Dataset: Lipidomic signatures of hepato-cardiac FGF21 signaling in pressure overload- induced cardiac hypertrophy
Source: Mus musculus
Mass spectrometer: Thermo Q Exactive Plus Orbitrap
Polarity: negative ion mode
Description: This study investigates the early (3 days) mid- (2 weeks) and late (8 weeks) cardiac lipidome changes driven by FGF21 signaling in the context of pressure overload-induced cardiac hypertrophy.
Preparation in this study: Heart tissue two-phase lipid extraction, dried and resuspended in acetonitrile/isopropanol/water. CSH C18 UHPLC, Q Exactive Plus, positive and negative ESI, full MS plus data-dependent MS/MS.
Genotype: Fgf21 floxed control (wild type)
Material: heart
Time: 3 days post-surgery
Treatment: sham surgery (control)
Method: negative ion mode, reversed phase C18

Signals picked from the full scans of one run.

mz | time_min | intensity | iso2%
605.0440 | 6.01 | 7.1e4 | -
195.0063 | 6.01 | 6.8e4 | -
433.0484 | 6.01 | 6.7e4 | -
940.5385 | 6.02 | 1.3e5 | -
796.5148 | 6.02 | 1.1e5 | -
773.5252 | 6.02 | 9.1e4 | -
836.5247 | 6.03 | 9.4e4 | -
607.0594 | 6.03 | 7.0e4 | -
253.0104 | 6.03 | 6.6e4 | -
212.9973 | 6.04 | 9.4e4 | -
230.9879 | 6.04 | 8.5e4 | -
712.4932 | 6.05 | 2.1e5 | -
323.0138 | 6.06 | 1.5e5 | -
607.0227 | 6.06 | 6.6e4 | -
888.5777 | 6.07 | 9.2e4 | -
403.0217 | 6.07 | 9.1e4 | -
215.8453 | 6.11 | 3.0e5 | -
287.9039 | 6.11 | 1.4e5 | -
808.5146 | 6.11 | 1.3e5 | -
220.8867 | 6.11 | 1.2e5 | -
433.0486 | 6.11 | 6.6e4 | -
832.5511 | 6.12 | 1.8e5 | -
359.8462 | 6.12 | 8.2e4 | -
264.9909 | 6.12 | 8.2e4 | -
401.8814 | 6.12 | 7.4e4 | -
199.8502 | 6.13 | 2.3e5 | -
911.4385 | 6.13 | 1.7e5 | -
961.4541 | 6.13 | 1.3e5 | -
840.5680 | 6.13 | 7.1e4 | -
221.0036 | 6.13 | 7.1e4 | -
597.0190 | 6.14 | 6.4e4 | -
777.5292 | 6.15 | 9.5e4 | -
910.4401 | 6.15 | 7.0e4 | -
503.0156 | 6.16 | 7.9e4 | -
784.5508 | 6.16 | 7.3e4 | -
491.3420 | 6.17 | 1.8e5 | -
377.0049 | 6.17 | 7.1e4 | -
216.8455 | 6.17 | 6.8e4 | -
229.8612 | 6.17 | 6.8e4 | -
243.9529 | 6.17 | 6.7e4 | -
513.0361 | 6.17 | 6.7e4 | -
776.5251 | 6.18 | 1.7e5 | -
780.5195 | 6.19 | 1.1e5 | -
230.9882 | 6.19 | 9.7e4 | -
154.9913 | 6.19 | 9.1e4 | -
274.9961 | 6.19 | 6.4e4 | -
641.3591 | 6.20 | 7.7e4 | -
525.0559 | 6.20 | 6.6e4 | -
193.0860 | 6.20 | 6.6e4 | -
399.0270 | 6.20 | 6.5e4 | -
926.5935 | 6.21 | 2.8e5 | 18
537.3296 | 6.21 | 2.0e5 | -
243.9136 | 6.21 | 7.6e4 | -
198.8636 | 6.23 | 3.1e5 | -
202.8564 | 6.23 | 2.0e5 | -
301.9559 | 6.23 | 1.8e5 | -
259.9011 | 6.23 | 1.8e5 | -
256.9064 | 6.23 | 9.0e4 | -
453.0184 | 6.23 | 8.0e4 | -
595.0227 | 6.23 | 7.9e4 | -
260.8993 | 6.23 | 7.4e4 | -
341.8579 | 6.24 | 3.3e5 | -
499.0405 | 6.24 | 6.6e4 | -
509.0445 | 6.24 | 6.6e4 | -
871.4448 | 6.25 | 2.1e5 | -
340.8602 | 6.25 | 1.6e5 | -
218.9880 | 6.25 | 1.4e5 | -
343.8534 | 6.25 | 1.1e5 | -
161.9124 | 6.25 | 9.8e4 | -
820.5509 | 6.27 | 2.3e5 | -
311.1691 | 6.27 | 2.0e5 | -
473.2829 | 6.27 | 1.9e5 | -
325.1848 | 6.27 | 1.9e5 | -
187.9772 | 6.27 | 1.8e5 | -
866.5927 | 6.27 | 1.5e5 | -
339.2006 | 6.27 | 1.4e5 | -
152.9956 | 6.27 | 1.4e5 | -
157.8997 | 6.27 | 1.1e5 | -
413.0261 | 6.27 | 1.1e5 | -
903.5971 | 6.27 | 9.5e4 | -
845.4278 | 6.27 | 8.7e4 | -
185.0021 | 6.27 | 7.5e4 | -
190.9927 | 6.27 | 7.2e4 | -
567.0287 | 6.27 | 6.8e4 | -
493.0498 | 6.27 | 6.7e4 | -
885.4226 | 6.27 | 6.5e4 | -
847.5349 | 6.28 | 2.5e5 | -
846.5297 | 6.28 | 2.2e5 | -
936.4557 | 6.28 | 1.9e5 | -
787.5398 | 6.28 | 1.9e5 | -
820.5142 | 6.28 | 1.8e5 | -
514.2658 | 6.28 | 1.4e5 | -
154.9729 | 6.28 | 1.3e5 | -
183.9333 | 6.28 | 1.1e5 | -
429.0370 | 6.28 | 8.7e4 | -
367.0041 | 6.28 | 8.2e4 | -
248.9991 | 6.28 | 8.2e4 | -
557.0254 | 6.28 | 8.1e4 | -
195.0065 | 6.28 | 6.6e4 | -
507.0285 | 6.28 | 6.5e4 | -
